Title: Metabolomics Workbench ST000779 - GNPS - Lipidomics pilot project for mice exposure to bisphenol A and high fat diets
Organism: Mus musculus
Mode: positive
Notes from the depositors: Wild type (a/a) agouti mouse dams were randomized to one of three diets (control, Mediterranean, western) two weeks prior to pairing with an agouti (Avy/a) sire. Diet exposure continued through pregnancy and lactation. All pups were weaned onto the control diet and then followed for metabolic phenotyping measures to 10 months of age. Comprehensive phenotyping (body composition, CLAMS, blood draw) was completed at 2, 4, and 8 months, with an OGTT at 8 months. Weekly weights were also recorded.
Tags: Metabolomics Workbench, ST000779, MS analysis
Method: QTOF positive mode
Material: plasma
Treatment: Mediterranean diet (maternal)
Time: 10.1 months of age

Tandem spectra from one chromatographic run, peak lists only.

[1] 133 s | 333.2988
ProductMz, int
313.2051, 100
295.1936, 18
331.2175, 11
151.0965, 8
237.0812, 7
195.0365, 6
313.2659, 4
237.0974, 4
149.0231, 4
148.8881, 3
293.0027, 3
327.2216, 2
269.0016, 2

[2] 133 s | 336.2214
ProductMz, int
313.2051, 100
295.1933, 60
331.2155, 12
327.2192, 4
237.0829, 3
312.2185, 3
250.9899, 2
151.0959, 2

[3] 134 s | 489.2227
ProductMz, int
489.2243, 100
399.3105, 83
313.2076, 24
232.9822, 19
250.9943, 15
269.0046, 11
435.3820, 7
148.8878, 6
295.1940, 6
146.8730, 5
294.9933, 4
331.2192, 4
399.2575, 3
333.2500, 3
375.2830, 2
435.2477, 2
435.2984, 2
377.1913, 2

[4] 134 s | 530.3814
ProductMz, int
184.0736, 100
489.2247, 31
524.3729, 30
530.3779, 19
506.3627, 8
471.3076, 5
341.3051, 5
232.9838, 5
250.9930, 3

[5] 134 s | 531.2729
ProductMz, int
489.2237, 100
531.2758, 74
524.3735, 40
184.0732, 33
490.2289, 31
119.0860, 20
471.3070, 18
269.0041, 17
250.9931, 15
341.3069, 14
232.9836, 11
133.0639, 8
411.1826, 7
506.3661, 6
397.2010, 6
347.3145, 5
148.8902, 4
263.1265, 4

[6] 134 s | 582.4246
ProductMz, int
524.3705, 100
546.3525, 59
562.3247, 41
184.0730, 30
487.2801, 27
582.4262, 11
503.2574, 9
341.3073, 9
506.3615, 4

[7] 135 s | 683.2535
ProductMz, int
672.5286, 100
683.2548, 42
427.0114, 28
459.2814, 25
445.0221, 21
524.3709, 9
672.4246, 8
546.3561, 4
562.3239, 4
324.9061, 3
177.1112, 2

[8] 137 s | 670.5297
ProductMz, int
465.2373, 100
670.5311, 55
420.1781, 41
331.1458, 5
546.3544, 4
316.1192, 3
316.1098, 3
235.1540, 3
487.2858, 2

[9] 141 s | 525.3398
ProductMz, int
507.3643, 100
184.0733, 86
185.0760, 45
104.1079, 23
342.3100, 17
105.1113, 12
523.7205, 12
448.2914, 8
258.1106, 7
86.0982, 6
125.0006, 6
166.0630, 5
341.3063, 5
506.3616, 4
259.1137, 4
60.0845, 3
87.1015, 2

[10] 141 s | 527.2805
ProductMz, int
184.0739, 100
185.0771, 53
186.0782, 49
509.3705, 40
508.3695, 35
104.1076, 14
187.0810, 7
343.3132, 7
105.1111, 6
342.3113, 5
525.7211, 5
449.2953, 4
507.3661, 3
344.3168, 3

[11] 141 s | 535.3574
ProductMz, int
527.3820, 100
526.3815, 13
184.0736, 12
509.3714, 9
186.0779, 8
185.0773, 7
506.3618, 3
508.3731, 2

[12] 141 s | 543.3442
ProductMz, int
543.3461, 100
506.3627, 27
527.3822, 23
104.1080, 12
341.3063, 7
513.8083, 6
535.3558, 5
506.2933, 5
459.2206, 5
477.2296, 3
526.3784, 3
447.2220, 3
162.9474, 3
503.2469, 3
184.0737, 2
509.3737, 2
240.0997, 2
447.2892, 2

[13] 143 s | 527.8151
ProductMz, int
184.0741, 100
506.3618, 19
341.3069, 16
524.3716, 9
509.3709, 8
186.0782, 8
185.0774, 7
166.0632, 6
104.1079, 4
447.2885, 4
125.0002, 3
258.1111, 3

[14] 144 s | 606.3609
ProductMz, int
527.3800, 100
606.3629, 64
509.3701, 15
529.3808, 5
104.1081, 5
508.3218, 5
532.3801, 3
528.3851, 3
185.0784, 3
546.3416, 2
217.0206, 2

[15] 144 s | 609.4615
ProductMz, int
609.4611, 100
606.3649, 19
527.3804, 15
86.0983, 15
538.3886, 10
198.0888, 2
509.3744, 2
184.0742, 1
551.4001, 1
508.3211, 1
71.0752, 1
529.3822, 1
185.0753, 1
607.5338, 1
506.3709, 1
412.0501, 1
341.3036, 1
588.3373, 1

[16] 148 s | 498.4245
ProductMz, int
496.4225, 100
283.1765, 60
496.3403, 23
479.3933, 17
498.4280, 13
184.0740, 8
177.1122, 7
285.1831, 5
284.1789, 4
481.4022, 3
239.1497, 3
339.2220, 3
478.3341, 3
195.1235, 3
321.2128, 3

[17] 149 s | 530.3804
ProductMz, int
501.3768, 100
504.3052, 99
461.2654, 84
530.3823, 78
471.3076, 24
443.2579, 18
341.3044, 14
496.4212, 10
496.3409, 5
479.3943, 4
427.2807, 3
161.0171, 3
498.4335, 3
104.1075, 3
283.1754, 3
381.2990, 2

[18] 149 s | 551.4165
ProductMz, int
487.2820, 100
546.3560, 89
184.0737, 42
533.3824, 22
341.3078, 11
185.0763, 9
104.1082, 9
549.6571, 3
443.2564, 2
368.3254, 2

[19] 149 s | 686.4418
ProductMz, int
551.3924, 100
184.0734, 23
686.4386, 19
546.3564, 10
533.3838, 10
487.2802, 10
185.0770, 4

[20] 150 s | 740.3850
ProductMz, int
551.3904, 100
546.3544, 43
686.4398, 32
487.2807, 19
184.0733, 16
533.3814, 7
626.4565, 6
740.3864, 6
686.3943, 2

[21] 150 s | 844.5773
ProductMz, int
844.5727, 100
551.3888, 55
546.3534, 47
686.4401, 23
487.2804, 13
533.3863, 7
184.0731, 6
740.3838, 4
626.4526, 4
686.4728, 2
551.4341, 2
740.4105, 2
503.2475, 1
650.1565, 1
650.4155, 1
650.4515, 1
740.4619, 1
506.2908, 1

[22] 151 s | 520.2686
ProductMz, int
482.3266, 100
341.3062, 78
457.3503, 31
184.0735, 29
520.2708, 25
493.4241, 21
464.3132, 19
477.2278, 13
479.1984, 12
310.3105, 9
195.0352, 8
421.2726, 6
459.2204, 6
503.4086, 5
341.2755, 5
283.1724, 3
279.2332, 3
497.2083, 3

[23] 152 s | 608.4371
ProductMz, int
572.3689, 100
513.2959, 44
550.3876, 42
184.0728, 6
367.3198, 4
532.3812, 3

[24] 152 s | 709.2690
ProductMz, int
572.3702, 100
550.3848, 84
513.2941, 41
709.2728, 39
445.0198, 25
608.3925, 24
427.0095, 18
184.0731, 11
572.4158, 5
532.3749, 4
608.3566, 4
608.4654, 3
515.2350, 3
608.4398, 2
608.5144, 2
342.9174, 2
608.2993, 2

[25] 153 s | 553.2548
ProductMz, int
553.2581, 100
239.1490, 58
452.3958, 52
435.3698, 37
177.1138, 3
184.0738, 3
419.1881, 2
195.1219, 2
452.3295, 1
221.1378, 1

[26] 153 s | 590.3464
ProductMz, int
553.2559, 100
59.0632, 19
553.4040, 11
452.3939, 7
435.3683, 3
396.0798, 2
531.2907, 2
419.1808, 2

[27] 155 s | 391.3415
ProductMz, int
195.0360, 100
371.0560, 70
195.1223, 24
329.0068, 21
149.0237, 13
310.9937, 10
197.0382, 7
268.9488, 7
196.0389, 7
184.8539, 5
89.0605, 5
327.2285, 4
373.0531, 4
309.2151, 4
167.0372, 3
295.0007, 3
391.3380, 3
116.9671, 2

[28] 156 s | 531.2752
ProductMz, int
531.2750, 100
413.3249, 35
119.0863, 31
133.0651, 9
397.2028, 8
411.1815, 7
263.1290, 6
307.1180, 4
371.0551, 3
235.1482, 3
243.1040, 2
449.3919, 2
261.1126, 1
311.0108, 1
237.1638, 1
413.2802, 1
135.0810, 1
279.1215, 1

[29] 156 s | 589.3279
ProductMz, int
531.2747, 100
589.3303, 50
413.3239, 17
59.0637, 16
397.1999, 7
395.0736, 7
263.1278, 6
411.1806, 6
307.1152, 4
235.1500, 4
371.0562, 3
201.0441, 2

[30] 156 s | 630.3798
ProductMz, int
531.2741, 100
589.3281, 56
630.3798, 28
395.0745, 10
413.3261, 8
397.2003, 8
411.1805, 5
307.1219, 3
201.0450, 3
263.1283, 3
100.1132, 3
219.0535, 2
589.4308, 2
119.0865, 2

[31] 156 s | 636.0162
ProductMz, int
531.2756, 100
589.3306, 63
630.3801, 45
441.9899, 18
618.0068, 17
413.3239, 10
636.0080, 9
184.0731, 9
395.0774, 8
397.2009, 8
411.1826, 5
630.3286, 4
263.1285, 4
307.1184, 3
411.2084, 3
219.0538, 2
357.8961, 2
243.1035, 2

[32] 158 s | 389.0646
ProductMz, int
195.0366, 100
353.2679, 35
371.0557, 20
116.9688, 13
389.0669, 5
134.9782, 2

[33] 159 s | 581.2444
ProductMz, int
581.2437, 100
538.3882, 87
525.1815, 24
184.0737, 19
313.2054, 9
429.2522, 9
520.3765, 7
393.0884, 6
337.0234, 6
469.1149, 5
295.1941, 3

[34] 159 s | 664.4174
ProductMz, int
581.2449, 100
664.4206, 75
538.3844, 50
184.0732, 28
525.1807, 27
337.0265, 11
393.0865, 9
469.1205, 8
520.3779, 5
429.2491, 3
313.2072, 3

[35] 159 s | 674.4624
ProductMz, int
664.4176, 100
581.2429, 87
184.0733, 42
538.3862, 33
525.1823, 23
545.3103, 13
323.1855, 7
527.3038, 6
337.0284, 6
489.2453, 6
614.1754, 5
267.1256, 4
616.1755, 4
393.0884, 4
471.2415, 4
433.1847, 4
415.1719, 4
469.1152, 3

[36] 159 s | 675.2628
ProductMz, int
675.2633, 100
664.4203, 25
581.2449, 16
184.0730, 7
538.3847, 6
525.1807, 4
545.3133, 3
323.1878, 3
267.1223, 2
433.1872, 2
527.3005, 2
489.2520, 2
616.1771, 2
337.0259, 2
601.3756, 2
614.1844, 1
469.1164, 1
657.4407, 1

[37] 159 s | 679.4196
ProductMz, int
675.2626, 100
679.4191, 30
331.2861, 26
332.2889, 21
349.3146, 15
313.2747, 15
348.3126, 14
664.4197, 13
581.2419, 12
674.4457, 12
314.2780, 12
638.3112, 7
538.3850, 4
240.2397, 3
239.2374, 3
675.4417, 3
545.3141, 2
582.2434, 2

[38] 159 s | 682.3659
ProductMz, int
675.2606, 100
682.3639, 68
679.4203, 51
331.2865, 34
313.2745, 30
332.2874, 27
314.2796, 26
637.3124, 15
348.3127, 15
581.2412, 15
349.3183, 13
638.3090, 12
664.4293, 10
239.2379, 6
674.4575, 6
582.2432, 6
525.1826, 5
538.3881, 5

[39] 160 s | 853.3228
ProductMz, int
853.3178, 100
659.2897, 46
217.0184, 33
682.3652, 12
724.3730, 8
675.2642, 7
679.4182, 5
637.3079, 3
331.2849, 2
638.3097, 2
581.2444, 1
313.2796, 1
664.4210, 1
314.2797, 1

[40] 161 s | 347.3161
ProductMz, int
282.2792, 100
265.2533, 20
151.0961, 11
247.2424, 8
282.1807, 5
282.2192, 4
313.2746, 4
237.0821, 4
331.2829, 3
195.0339, 3
239.2347, 3
153.1378, 3
165.1633, 3
177.1639, 3
191.1837, 2

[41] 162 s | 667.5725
ProductMz, int
337.2932, 100
451.3392, 60
451.2343, 25
667.5738, 18
313.2741, 16
347.3150, 8
364.3394, 5
607.4644, 5
184.0731, 3
313.2014, 3
331.2857, 3
336.2881, 3
377.2003, 3
213.0018, 2
451.2885, 2

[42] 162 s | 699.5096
ProductMz, int
699.5084, 100
625.4722, 33
607.4617, 28
387.2430, 28
313.2053, 23
337.2935, 23
639.3129, 19
295.1949, 16
369.2339, 7
451.3391, 6
583.2498, 6
667.5714, 6
667.4789, 6
461.2791, 5
657.1768, 4
639.4858, 4
331.2173, 4
638.3111, 3

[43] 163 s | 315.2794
ProductMz, int
315.2807, 100
239.1438, 34
197.0906, 14
170.0819, 8
57.0748, 6
71.0896, 5
197.1431, 3
239.1923, 3
180.0416, 2
155.0433, 2
155.0556, 2
239.2374, 2
55.0609, 1
154.0849, 1
152.0657, 1

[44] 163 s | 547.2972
ProductMz, int
217.0183, 100
315.2813, 19
547.2952, 13
353.2683, 8
239.1409, 7
488.2867, 6
259.2561, 2

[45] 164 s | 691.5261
ProductMz, int
353.2674, 100
691.5328, 73
637.3082, 36
581.2491, 18
683.5475, 10
525.1824, 7
553.2612, 3
489.2953, 2
371.2646, 2

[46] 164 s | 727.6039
ProductMz, int
691.5320, 100
353.2689, 36
727.6040, 19
637.3115, 19
691.3208, 12
581.2450, 12
691.4749, 7
195.0368, 6
691.2246, 5
396.9928, 5
59.0632, 5
683.5391, 4
525.1741, 4
453.2982, 3
691.4390, 3
691.4131, 3
683.3843, 2
533.3110, 2

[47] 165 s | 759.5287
ProductMz, int
429.2542, 100
759.5343, 98
699.5106, 38
691.5330, 28
313.2062, 15
295.1952, 14
727.6004, 11
369.2337, 11
727.3917, 8
625.4717, 8
607.4638, 8
387.2407, 6
727.4861, 6
637.3077, 5
353.2713, 5
581.2443, 3
371.0540, 3
533.2938, 3

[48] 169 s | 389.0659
ProductMz, int
195.0364, 100
371.0556, 22
116.9687, 12
389.0666, 7
339.2913, 3
357.2995, 2
134.9785, 2

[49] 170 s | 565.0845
ProductMz, int
371.0556, 100
195.0359, 25
510.3928, 23
329.0085, 13
565.0845, 7
310.9969, 5
353.0453, 3
268.9503, 2

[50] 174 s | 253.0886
ProductMz, int
195.0365, 100
59.0638, 35
116.9686, 30
253.0898, 7
134.9785, 2
152.9892, 2

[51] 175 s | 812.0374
ProductMz, int
618.0060, 100
618.1824, 46
812.0369, 26
617.1813, 19
441.9874, 12
195.0358, 8
616.1761, 5
515.9000, 3
575.9594, 3

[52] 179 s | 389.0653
ProductMz, int
195.0363, 100
371.0551, 24
116.9685, 12
389.0654, 6
329.0080, 3
134.9781, 2

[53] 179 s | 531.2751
ProductMz, int
531.2748, 100
195.0359, 55
119.0859, 24
371.0546, 13
397.2003, 9
133.0648, 8
411.1813, 7
263.1283, 5
307.1184, 4
235.1479, 4
389.0637, 3
243.1033, 3
329.0071, 2
237.1637, 1
529.5969, 1
157.1006, 1
279.1212, 1
261.1114, 1

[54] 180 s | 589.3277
ProductMz, int
531.2743, 100
589.3262, 29
395.0735, 20
59.0637, 18
201.0437, 8
397.2017, 7
411.1828, 6
219.0549, 5
263.1284, 4
371.0591, 3
195.0350, 3
307.1222, 3
515.2413, 2

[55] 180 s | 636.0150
ProductMz, int
531.2747, 100
589.3260, 85
618.0040, 58
441.9860, 45
395.0727, 42
636.0204, 22
219.0550, 16
357.8951, 9
201.0444, 9
589.2813, 9
411.1774, 6
515.2430, 6
589.4327, 6
371.8693, 5
397.2041, 5
263.1282, 4
589.0951, 4
529.2054, 4

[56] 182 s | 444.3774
ProductMz, int
379.2836, 100
59.0632, 29
444.3806, 26
438.3768, 18
239.1485, 18
315.1802, 13
427.3072, 9
421.3506, 8
250.1767, 6
438.3058, 6
406.2884, 6
184.0740, 5
195.0356, 4
438.2737, 4
438.2233, 4
421.3624, 4
236.1671, 4
408.3626, 3

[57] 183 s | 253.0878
ProductMz, int
195.0364, 100
59.0638, 39
116.9685, 33
253.0898, 7
134.9787, 2

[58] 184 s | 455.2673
ProductMz, int
339.2906, 100
357.3017, 71
265.2539, 58
321.2090, 50
455.2686, 44
339.2222, 28
247.2424, 23
395.2475, 16
374.3267, 14
283.2635, 10
261.1183, 7
374.2003, 2

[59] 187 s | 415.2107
ProductMz, int
415.2099, 100
327.2905, 93
283.2639, 45
345.3020, 20
253.2532, 18
271.2630, 6
303.0832, 5
221.0881, 3
235.2442, 3
267.2698, 2
301.1422, 2

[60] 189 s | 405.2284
ProductMz, int
367.2835, 100
341.2376, 39
323.2278, 32
405.2307, 9
364.2545, 5
359.2487, 3

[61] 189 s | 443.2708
ProductMz, int
443.2681, 100
341.2377, 77
327.2220, 68
309.2110, 57
323.2265, 37
367.2831, 27
383.2479, 19
405.2333, 10
359.2476, 7
345.2339, 6
364.2548, 5
383.2854, 3
355.2523, 2

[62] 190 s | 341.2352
ProductMz, int
323.2271, 100
341.2387, 75
71.0896, 7
59.0612, 2

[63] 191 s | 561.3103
ProductMz, int
217.0179, 100
517.2548, 43
351.3092, 34
561.3136, 18
367.2808, 11
269.0058, 10
250.9936, 6
519.2903, 4
287.0143, 2

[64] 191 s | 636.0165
ProductMz, int
618.0059, 100
441.9855, 96
217.0175, 80
636.0153, 41
561.3133, 27
517.2529, 23
357.8943, 16
351.3096, 11
367.2809, 11
519.2872, 8
460.0000, 6
371.8744, 4
269.0068, 4
515.9009, 3
537.2961, 3
561.3981, 3
373.8897, 3
561.2287, 3

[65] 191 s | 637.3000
ProductMz, int
618.0076, 100
441.9857, 99
577.2751, 63
637.3010, 60
503.2398, 45
517.2576, 32
357.8955, 20
619.0127, 20
442.9877, 16
581.2425, 11
443.2561, 10
217.0173, 10
561.3134, 10
250.9925, 8
325.0283, 8
459.9993, 7
232.9860, 7
269.0042, 7

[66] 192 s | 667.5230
ProductMz, int
667.5187, 100
327.2207, 13
309.2101, 11
577.2781, 7
637.3032, 6
503.2373, 5
618.0037, 4
441.9861, 4
383.2480, 4
619.0093, 3
517.2547, 3
323.2265, 3
341.2367, 3
607.5008, 2
442.9910, 2
636.0171, 2
581.2476, 2
345.2305, 1

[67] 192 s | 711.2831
ProductMz, int
711.2837, 100
667.5201, 98
445.0228, 60
427.0121, 52
327.2210, 16
367.2818, 15
309.2097, 6
342.9198, 5
324.9078, 5
383.2468, 4
341.2383, 4
232.9841, 3
637.2972, 3
360.9299, 2
651.5388, 2

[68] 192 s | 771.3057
ProductMz, int
711.2833, 100
445.0229, 98
427.0121, 34
667.5216, 24
711.4842, 21
367.2831, 11
771.3056, 11
342.9187, 7
679.2607, 6
360.9281, 5
463.0319, 3
269.0045, 3
459.0399, 3
753.2889, 3
651.5453, 2
329.2459, 2

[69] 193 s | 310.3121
ProductMz, int
310.3107, 100
228.2327, 61
269.0066, 8
195.0345, 8
148.8862, 6
232.9771, 4
228.2102, 4
287.0106, 3
226.1615, 3
250.9937, 3
209.1239, 3
146.8734, 2
209.0966, 2
181.0849, 2
237.1108, 2
101.0629, 2

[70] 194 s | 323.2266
ProductMz, int
323.2262, 100
310.3117, 34
228.2325, 19
310.2520, 7
310.1714, 4
225.1130, 3
195.0356, 3
269.0030, 3
243.1304, 2
311.0238, 2
251.1299, 1
287.0243, 1
197.1281, 1
215.0998, 1
185.0871, 1
229.1140, 1
227.0934, 1
240.0891, 1

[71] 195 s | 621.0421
ProductMz, int
621.0400, 100
445.0226, 60
603.0308, 52
427.0121, 34
341.2371, 23
342.9179, 10
360.9266, 8
323.2265, 7
324.9104, 5
269.0045, 5
232.9839, 4
250.9938, 3
146.8728, 3
359.2458, 3
358.9141, 2
329.2956, 2
383.2840, 2
355.2524, 2

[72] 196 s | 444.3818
ProductMz, int
59.0632, 100
444.3798, 100
427.3068, 38
315.1812, 27
328.2254, 17
342.2375, 10
324.2335, 6
341.2404, 5
384.2624, 4
250.1516, 4
209.1154, 4
327.2233, 4
310.2159, 3
427.3417, 3
277.2140, 3
165.0897, 3
233.1885, 3
323.2326, 3

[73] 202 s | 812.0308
ProductMz, int
618.0059, 100
618.1834, 82
617.1807, 31
812.0343, 27
441.9886, 11
415.3440, 8
616.1807, 6
341.3054, 5
515.9000, 4
575.9566, 3
284.2963, 3
239.0004, 2

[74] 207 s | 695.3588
ProductMz, int
695.3595, 100
580.5396, 31
59.0636, 4
579.5410, 2
635.2686, 1
635.1436, 1
579.5161, 1
637.0187, 1
619.0208, 1
617.1869, 1
501.3646, 1
591.0044, 1
